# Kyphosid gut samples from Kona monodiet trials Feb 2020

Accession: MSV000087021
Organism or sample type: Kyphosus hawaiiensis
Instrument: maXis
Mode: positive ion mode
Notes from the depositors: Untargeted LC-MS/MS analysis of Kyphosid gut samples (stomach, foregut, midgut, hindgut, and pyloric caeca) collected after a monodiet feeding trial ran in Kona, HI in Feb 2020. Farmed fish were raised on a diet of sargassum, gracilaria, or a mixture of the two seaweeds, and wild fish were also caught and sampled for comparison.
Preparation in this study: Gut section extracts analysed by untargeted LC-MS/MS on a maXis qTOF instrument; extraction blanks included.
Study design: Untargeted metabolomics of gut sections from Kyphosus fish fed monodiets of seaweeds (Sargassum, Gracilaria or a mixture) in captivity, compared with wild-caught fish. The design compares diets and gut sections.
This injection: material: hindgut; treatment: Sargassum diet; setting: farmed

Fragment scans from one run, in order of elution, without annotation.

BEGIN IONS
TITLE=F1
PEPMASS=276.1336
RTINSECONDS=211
188.0699 100
146.0598 55
159.0919 13
144.0818 11
189.0765 11
132.0797 10
170.0606 9
130.0634 6
143.0799 5
147.0630 5
86.0981 5
84.0825 5
120.0808 5
END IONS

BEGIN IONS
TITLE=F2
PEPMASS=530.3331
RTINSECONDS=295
530.3323 100
512.3224 24
513.3255 7
236.1494 5
144.1017 4
100.1131 4
137.0596 4
277.1797 3
514.3242 2
156.0323 1
231.1720 1
END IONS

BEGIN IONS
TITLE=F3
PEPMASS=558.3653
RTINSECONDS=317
558.3636 100
540.3541 14
541.3557 6
236.1532 5
165.0902 2
137.0571 2
147.1176 1
305.2114 1
END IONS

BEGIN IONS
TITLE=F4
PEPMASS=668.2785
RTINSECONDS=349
285.2438 100
283.2258 49
286.2443 19
284.2250 9
322.9899 9
457.3291 8
397.0281 6
95.0870 5
229.2172 5
458.3303 5
END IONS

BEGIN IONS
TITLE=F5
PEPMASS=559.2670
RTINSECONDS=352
559.2683 100
142.9382 22
538.3787 4
539.3869 3
160.9488 3
395.2773 3
269.1255 2
END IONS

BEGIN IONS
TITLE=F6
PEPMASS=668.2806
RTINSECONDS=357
285.2428 100
322.9929 18
286.2452 17
397.0285 8
379.0160 8
END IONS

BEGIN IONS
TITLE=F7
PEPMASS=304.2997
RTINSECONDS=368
91.0553 100
212.2370 92
304.3002 81
213.2406 17
END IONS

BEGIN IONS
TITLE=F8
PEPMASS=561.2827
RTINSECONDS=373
561.2831 100
142.9384 18
559.2679 15
419.2159 1
END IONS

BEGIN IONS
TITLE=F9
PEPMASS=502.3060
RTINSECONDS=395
502.3071 100
500.3940 79
198.9733 8
409.1712 7
236.1471 7
END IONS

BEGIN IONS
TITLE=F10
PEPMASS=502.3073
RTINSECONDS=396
500.3955 100
502.3065 98
236.1517 6
198.9748 5
409.1738 5
314.2772 4
END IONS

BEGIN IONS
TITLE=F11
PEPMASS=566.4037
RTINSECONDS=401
566.4042 100
331.2632 13
174.0755 9
184.0732 9
463.3436 6
236.1499 6
144.0976 4
477.1998 3
564.2373 3
564.3200 3
303.2721 3
END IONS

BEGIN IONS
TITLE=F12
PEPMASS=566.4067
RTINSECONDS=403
566.4047 100
331.2613 13
563.3170 7
184.0702 6
564.2293 5
463.3404 4
332.2660 4
464.3481 4
477.2056 4
303.2702 4
445.2791 3
487.2777 3
141.0751 3
563.2278 3
236.1485 3
104.1050 3
END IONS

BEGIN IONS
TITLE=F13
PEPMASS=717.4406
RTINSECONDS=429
717.4398 100
555.3828 7
601.2607 7
661.4382 2
437.1256 2
END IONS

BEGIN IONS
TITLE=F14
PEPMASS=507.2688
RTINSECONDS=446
195.0032 100
313.2727 82
507.2675 82
176.9922 51
104.1079 22
314.2770 16
184.0730 16
269.0380 12
415.2185 8
86.0981 7
196.0063 7
433.2271 6
489.2525 5
434.2333 5
353.2606 5
END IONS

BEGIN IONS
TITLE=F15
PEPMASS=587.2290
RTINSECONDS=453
587.2289 100
483.2175 15
543.2381 13
511.2126 12
527.2115 9
512.2164 8
484.2271 7
513.2145 6
544.2407 5
482.2112 5
485.2322 4
456.2264 4
455.2257 4
500.2166 3
528.2051 3
499.2109 3
545.2516 3
487.2137 3
501.2336 3
198.9769 2
529.2552 2
486.2143 2
END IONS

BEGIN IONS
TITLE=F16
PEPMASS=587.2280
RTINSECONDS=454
587.2287 100
511.2143 17
543.2386 16
483.2179 13
527.2101 13
484.2243 9
512.2162 8
528.2104 7
513.2240 7
485.2285 6
545.2565 5
500.2217 5
482.2133 5
456.2315 4
455.2245 4
544.2375 4
487.2125 4
529.2151 4
514.2291 3
437.2057 3
501.2272 3
481.1959 3
END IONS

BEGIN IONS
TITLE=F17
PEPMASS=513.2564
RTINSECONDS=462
421.2095 100
198.9741 97
513.2557 41
422.2129 23
339.2893 7
199.9770 6
423.2190 5
216.9861 5
124.9364 4
END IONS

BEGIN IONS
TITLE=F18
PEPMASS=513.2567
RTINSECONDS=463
198.9740 100
421.2096 96
513.2561 31
422.2124 20
216.9832 4
END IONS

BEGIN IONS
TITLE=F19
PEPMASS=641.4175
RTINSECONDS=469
641.4177 100
639.4039 5
623.4040 3
513.2519 2
313.2709 2
639.2689 2
421.2160 2
198.9761 2
638.2619 1
END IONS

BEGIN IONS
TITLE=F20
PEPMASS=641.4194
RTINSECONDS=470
641.4176 100
639.4046 4
621.3925 2
299.1914 2
421.2097 2
313.2820 2
638.2682 2
485.3020 2
513.2546 2
END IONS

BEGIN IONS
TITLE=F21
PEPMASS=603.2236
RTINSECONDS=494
603.2227 100
527.2067 89
499.2122 73
529.2230 64
500.2192 59
498.2054 58
501.2275 54
528.2107 43
544.2076 17
502.2345 16
601.2662 15
530.2255 15
483.2162 14
545.2126 11
526.1987 11
543.2032 10
525.1908 10
484.2218 10
546.2219 9
482.2053 8
531.2011 7
547.2365 7
END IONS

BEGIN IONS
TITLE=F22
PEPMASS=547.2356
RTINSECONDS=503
547.2346 100
545.2167 32
503.2454 9
473.2384 8
474.2393 8
459.2564 8
545.5104 7
501.2355 7
475.2475 7
488.2208 7
458.2462 6
457.2395 6
460.2255 5
485.2386 5
489.2280 5
519.2432 5
502.2331 4
123.1194 4
529.2191 4
459.2154 4
472.4210 4
505.2322 3
END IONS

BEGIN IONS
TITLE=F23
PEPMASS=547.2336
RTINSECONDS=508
547.2341 100
545.2178 70
501.2289 21
503.2415 17
502.2370 14
458.2351 13
442.2141 13
488.2112 11
456.2268 10
475.2489 10
457.2438 10
473.2289 10
486.2063 9
430.2126 7
474.2412 7
444.2220 7
504.2401 7
545.5062 7
460.2302 6
517.2205 6
123.1179 6
184.8877 5
END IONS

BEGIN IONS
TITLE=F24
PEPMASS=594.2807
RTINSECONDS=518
591.2543 100
594.2784 44
592.2624 37
533.2572 20
547.2662 17
531.2327 9
515.2389 8
488.2541 8
534.2507 7
487.2455 6
590.2450 6
459.2470 6
548.2748 5
END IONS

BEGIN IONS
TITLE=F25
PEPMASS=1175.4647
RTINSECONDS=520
589.2443 100
587.2292 65
590.2473 36
588.2322 26
591.2537 10
END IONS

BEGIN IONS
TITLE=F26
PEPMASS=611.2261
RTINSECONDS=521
609.2119 100
611.2238 96
535.2122 20
533.1970 19
142.9379 11
539.2402 8
609.3393 8
505.1980 8
534.1985 8
115.0872 7
537.2242 7
536.2152 6
369.3122 5
END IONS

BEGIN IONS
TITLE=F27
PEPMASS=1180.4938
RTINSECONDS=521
589.2440 100
590.2477 58
591.2536 22
588.2330 16
587.2285 14
592.2598 5
END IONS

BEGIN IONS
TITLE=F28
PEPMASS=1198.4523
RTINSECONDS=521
609.2103 100
611.2258 78
610.2156 52
612.2283 33
627.2224 32
629.2341 20
587.2299 14
613.2372 13
589.2446 10
628.2289 10
630.2411 8
590.2473 6
631.2429 5
END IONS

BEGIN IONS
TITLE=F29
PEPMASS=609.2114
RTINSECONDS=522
609.2126 100
142.9386 28
535.2078 27
533.1940 20
115.0875 8
383.3330 6
505.1956 6
537.2238 6
536.2113 5
534.1963 5
539.2422 5
565.2204 5
507.2103 5
538.2306 4
END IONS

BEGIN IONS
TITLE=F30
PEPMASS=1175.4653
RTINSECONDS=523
589.2444 100
587.2294 72
590.2479 37
588.2324 29
591.2545 11
END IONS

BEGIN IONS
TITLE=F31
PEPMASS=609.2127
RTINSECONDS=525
609.2112 100
533.1956 25
142.9381 20
535.2085 14
606.2422 9
351.2996 9
537.2314 9
534.1973 8
502.2325 8
505.1989 7
115.0864 6
607.2467 6
507.2097 5
536.2109 5
END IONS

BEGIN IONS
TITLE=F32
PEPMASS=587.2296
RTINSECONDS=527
587.2288 100
511.2123 15
483.2176 15
513.2267 14
545.2532 13
484.2248 13
543.2394 11
485.2310 11
527.2081 11
529.2242 9
486.2425 7
544.2426 6
512.2175 6
455.2236 6
482.2085 4
528.2105 4
546.2568 4
457.2402 4
514.2319 4
500.2188 4
530.2265 4
456.2305 3
END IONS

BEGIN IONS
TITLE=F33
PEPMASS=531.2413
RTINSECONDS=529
531.2379 100
507.2765 28
447.2217 15
472.2320 15
435.2584 14
518.2286 10
434.2486 8
457.2015 7
506.2332 7
460.2613 7
341.3104 6
503.2448 5
458.2141 5
184.8900 5
445.2442 5
508.2783 4
474.2379 4
529.2261 4
473.2234 4
436.2575 4
520.2372 4
176.9935 3
END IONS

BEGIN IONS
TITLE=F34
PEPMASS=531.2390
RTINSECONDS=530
531.2382 100
507.2771 31
435.2580 22
447.2210 22
529.2260 14
506.2260 9
503.2433 8
195.0014 7
460.2673 7
463.2949 7
434.2392 7
508.2763 6
461.2623 5
504.2421 5
518.2272 5
184.8891 5
461.2296 5
491.2154 5
459.2440 4
END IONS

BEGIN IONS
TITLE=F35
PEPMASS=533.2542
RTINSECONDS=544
533.2541 100
531.2394 34
460.2613 7
461.2663 3
458.2486 3
446.2495 3
459.2557 2
530.2231 2
505.2632 1
518.2339 1
432.2293 1
END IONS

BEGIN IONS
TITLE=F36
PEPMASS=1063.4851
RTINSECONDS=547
531.2397 100
533.2542 72
532.2423 39
534.2584 23
535.2609 5
END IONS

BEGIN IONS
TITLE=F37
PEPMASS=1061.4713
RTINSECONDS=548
531.2398 100
532.2430 35
533.2532 25
534.2578 7
529.2242 6
END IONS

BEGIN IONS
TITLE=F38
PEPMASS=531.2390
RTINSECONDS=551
531.2390 100
529.2239 69
458.2459 11
456.2304 10
459.2515 6
457.2360 5
443.2222 3
END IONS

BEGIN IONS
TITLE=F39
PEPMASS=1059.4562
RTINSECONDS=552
531.2391 100
529.2239 77
532.2422 31
530.2267 27
533.2517 15
END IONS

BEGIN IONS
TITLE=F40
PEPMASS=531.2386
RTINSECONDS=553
529.2234 100
531.2383 96
456.2306 15
458.2454 12
457.2366 8
459.2508 5
441.2070 4
END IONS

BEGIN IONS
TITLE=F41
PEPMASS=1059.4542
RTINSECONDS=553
529.2231 100
531.2383 88
530.2263 37
532.2416 30
533.2505 12
END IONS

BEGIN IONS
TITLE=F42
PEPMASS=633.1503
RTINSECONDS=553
633.1500 100
494.4921 18
573.1779 6
355.0739 5
145.0497 4
575.1998 4
184.8890 3
END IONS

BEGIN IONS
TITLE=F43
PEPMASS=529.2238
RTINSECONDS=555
529.2231 100
456.2307 14
457.2365 8
458.2448 6
442.2145 4
441.2073 3
501.2274 2
459.2498 2
443.2213 2
485.2341 2
503.2422 1
483.2202 1
455.2236 1
486.2071 1
444.2279 1
460.2597 1
469.2019 1
484.2220 1
511.2162 1
502.2305 1
487.2083 1
488.2199 1
END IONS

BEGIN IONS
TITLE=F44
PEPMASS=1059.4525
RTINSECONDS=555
529.2232 100
531.2379 44
530.2265 38
532.2414 16
533.2521 7
END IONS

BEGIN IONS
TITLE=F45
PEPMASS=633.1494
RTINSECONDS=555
633.1486 100
494.4928 9
357.0660 5
145.0509 3
223.0621 3
495.4973 3
287.0161 2
356.0708 2
358.0724 2
END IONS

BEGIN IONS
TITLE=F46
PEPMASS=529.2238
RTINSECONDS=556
529.2241 100
456.2315 16
457.2366 7
458.2458 5
442.2154 5
441.2086 4
459.2512 2
485.2336 2
443.2206 2
501.2312 2
483.2176 1
455.2227 1
502.2315 1
486.2080 1
484.2238 1
469.2023 1
444.2272 1
460.2573 1
END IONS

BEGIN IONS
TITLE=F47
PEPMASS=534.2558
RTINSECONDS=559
531.2382 100
532.2413 63
534.2585 16
458.2448 15
459.2530 7
460.2610 5
443.2236 4
END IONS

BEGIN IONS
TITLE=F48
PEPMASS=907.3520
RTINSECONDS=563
907.3500 100
515.1935 1
283.0185 1
516.1981 1
END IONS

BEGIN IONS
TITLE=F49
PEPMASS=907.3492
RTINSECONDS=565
907.3497 100
283.0196 2
END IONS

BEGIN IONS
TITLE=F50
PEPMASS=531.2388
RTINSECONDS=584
531.2385 100
529.2241 92
456.2347 8
458.2475 7
457.2380 7
459.2497 6
END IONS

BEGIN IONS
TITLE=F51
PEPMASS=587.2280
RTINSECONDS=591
587.2278 100
483.2161 15
545.2526 13
543.2338 13
511.2115 12
513.2315 12
486.2380 10
527.2101 9
482.2097 8
546.2574 8
484.2224 7
529.2234 7
485.2322 7
544.2420 6
512.2181 6
530.2259 5
500.2208 5
514.2350 5
347.0946 3
559.0227 3
END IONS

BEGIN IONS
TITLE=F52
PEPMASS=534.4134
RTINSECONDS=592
534.4125 100
531.2380 100
532.2388 53
458.2483 8
459.2504 7
320.2203 6
END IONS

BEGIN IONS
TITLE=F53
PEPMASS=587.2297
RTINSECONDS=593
587.2283 100
543.2375 17
511.2135 16
545.2567 16
485.2318 13
527.2067 13
484.2301 12
513.2243 11
483.2121 11
514.2341 8
486.2352 7
512.2166 7
529.2229 7
546.2644 6
455.2247 6
528.2024 5
482.2144 5
558.0135 5
496.1885 5
487.2229 5
500.2245 5
457.2345 4
END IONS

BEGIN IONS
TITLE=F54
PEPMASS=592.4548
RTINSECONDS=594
592.4525 100
589.2454 90
590.2470 59
334.2365 25
513.2224 24
485.2354 10
529.2159 10
546.2556 9
545.2517 8
335.2380 7
457.2346 6
484.2244 6
514.2290 6
483.2089 5
END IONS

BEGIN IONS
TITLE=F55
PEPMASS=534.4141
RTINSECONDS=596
534.4131 100
531.2380 49
532.2399 34
214.9863 10
320.2176 9
459.2495 8
460.2561 6
282.2774 5
212.9695 4
182.9595 4
365.1062 4
445.2402 3
458.2405 3
306.2014 3
218.9808 3
198.9915 2
518.2348 2
234.9743 2
232.9959 2
477.3884 2
END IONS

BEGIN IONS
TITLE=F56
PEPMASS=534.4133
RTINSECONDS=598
531.2363 100
532.2369 52
534.4106 41
458.2488 17
282.2772 15
460.2503 11
459.2460 9
365.1060 9
443.2295 6
518.2256 6
232.9957 5
444.2258 5
END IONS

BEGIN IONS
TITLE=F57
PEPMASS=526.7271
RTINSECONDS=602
190.9011 100
184.8898 61
456.2305 41
264.2715 40
268.2629 39
208.9093 32
443.2273 24
457.2285 22
501.2220 19
END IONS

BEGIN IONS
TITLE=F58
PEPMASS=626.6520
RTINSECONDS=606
623.0326 100
624.0341 99
190.9015 22
541.0107 16
625.0308 8
477.9978 7
478.9881 6
312.2533 6
208.9122 6
622.0274 6
294.2480 6
288.9942 5
542.0100 5
476.9935 5
559.0300 4
560.0292 4
456.9875 4
332.9555 4
END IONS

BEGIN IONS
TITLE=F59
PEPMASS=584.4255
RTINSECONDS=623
584.4274 100
342.2012 38
356.2162 33
343.2036 8
80.9493 6
264.2689 6
357.2181 6
543.2410 6
106.0498 5
558.0135 5
511.2036 4
482.2103 4
130.0521 4
527.2125 3
347.0951 3
237.2241 3
324.2425 3
265.2744 3
END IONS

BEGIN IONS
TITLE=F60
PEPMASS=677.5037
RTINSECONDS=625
677.5071 100
435.2837 21
590.4727 18
591.4831 7
659.5000 6
675.5157 6
284.8142 5
END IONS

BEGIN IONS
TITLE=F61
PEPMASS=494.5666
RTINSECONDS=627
494.5655 100
264.2672 32
252.2662 9
265.2723 7
158.9636 5
END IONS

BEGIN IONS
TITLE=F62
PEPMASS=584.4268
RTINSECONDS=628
584.4265 100
356.2182 56
357.2208 12
342.2658 11
106.0492 9
80.9496 9
342.2042 9
511.2113 7
558.0121 7
581.2820 5
506.4973 4
543.2411 4
360.2717 4
237.2212 4
485.2356 4
284.2927 3
358.2209 3
264.2708 3
END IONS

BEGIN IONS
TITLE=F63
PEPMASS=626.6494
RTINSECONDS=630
623.0327 100
624.0334 85
625.0336 17
541.0045 12
542.0128 11
190.9034 11
477.9956 8
356.2193 8
479.9989 7
393.9692 7
622.0244 6
351.9606 5
415.9754 5
368.2239 5
149.1311 4
478.9948 4
458.9820 4
245.9351 4
331.9550 4
456.9904 4
END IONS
